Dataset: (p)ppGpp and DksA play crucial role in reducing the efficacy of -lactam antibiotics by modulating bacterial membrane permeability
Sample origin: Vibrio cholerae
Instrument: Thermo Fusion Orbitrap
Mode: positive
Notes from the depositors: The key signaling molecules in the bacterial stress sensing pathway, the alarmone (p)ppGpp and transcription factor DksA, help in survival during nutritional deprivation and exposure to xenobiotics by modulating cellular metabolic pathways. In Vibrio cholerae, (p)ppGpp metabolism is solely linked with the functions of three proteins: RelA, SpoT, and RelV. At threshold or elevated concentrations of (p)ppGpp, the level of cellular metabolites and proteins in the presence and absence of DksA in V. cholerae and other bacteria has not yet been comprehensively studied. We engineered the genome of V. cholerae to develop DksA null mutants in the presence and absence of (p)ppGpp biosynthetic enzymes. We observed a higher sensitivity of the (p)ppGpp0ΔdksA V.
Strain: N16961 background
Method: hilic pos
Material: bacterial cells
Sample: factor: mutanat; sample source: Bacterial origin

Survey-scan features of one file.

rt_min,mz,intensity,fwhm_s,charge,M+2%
1.73,131.1180,5.5e3,18,-,-
1.73,413.2171,5.1e3,20,-,-
1.73,100.1122,4.9e3,18,-,-
1.76,333.3345,6.6e4,7,-,-
1.76,758.9199,5.3e4,7,-,-
1.76,750.9315,4.3e4,9,-,-
1.76,272.1969,2.8e4,30,-,-
1.76,760.9171,2.8e4,7,-,-
1.76,771.8608,2.5e4,7,-,-
1.76,122.0813,2.0e4,34,-,-
1.76,738.9517,1.9e4,7,-,-
1.76,736.9548,1.5e4,7,-,-
1.76,748.9347,1.5e4,5,-,-
1.76,111.0554,1.1e4,28,-,-
1.76,742.9460,1.0e4,12,-,-
1.76,211.1441,9.0e3,21,-,-
1.76,818.3591,8.9e3,27,-,-
1.76,379.9090,8.4e3,9,-,-
1.76,762.9149,7.3e3,9,-,-
1.76,469.3385,6.6e3,14,-,-
1.76,178.0355,6.0e3,28,-,-
1.76,199.1693,5.6e3,20,-,-
1.79,484.2542,3.4e4,35,-,-
1.79,265.1961,2.8e4,14,2,-
1.79,196.1444,1.3e4,21,-,-
1.79,446.2385,1.2e4,53,-,-
1.79,893.0063,9.3e3,19,-,-
1.79,118.0863,7.2e3,32,-,-
1.79,116.0529,6.8e3,20,-,-
1.79,430.2437,6.0e3,28,-,-
1.79,436.2543,5.4e3,18,-,-
1.79,309.2466,5.3e3,25,-,-
1.79,139.1482,5.2e3,11,-,-
1.82,343.2955,2.9e4,12,-,-
1.82,90.0551,1.5e4,11,-,-
1.82,895.0030,1.1e4,11,-,-
1.82,570.9927,8.0e3,34,-,-
1.82,269.0995,7.5e3,18,-,-
1.82,340.1253,7.2e3,21,-,-
1.82,287.2217,6.3e3,43,-,-
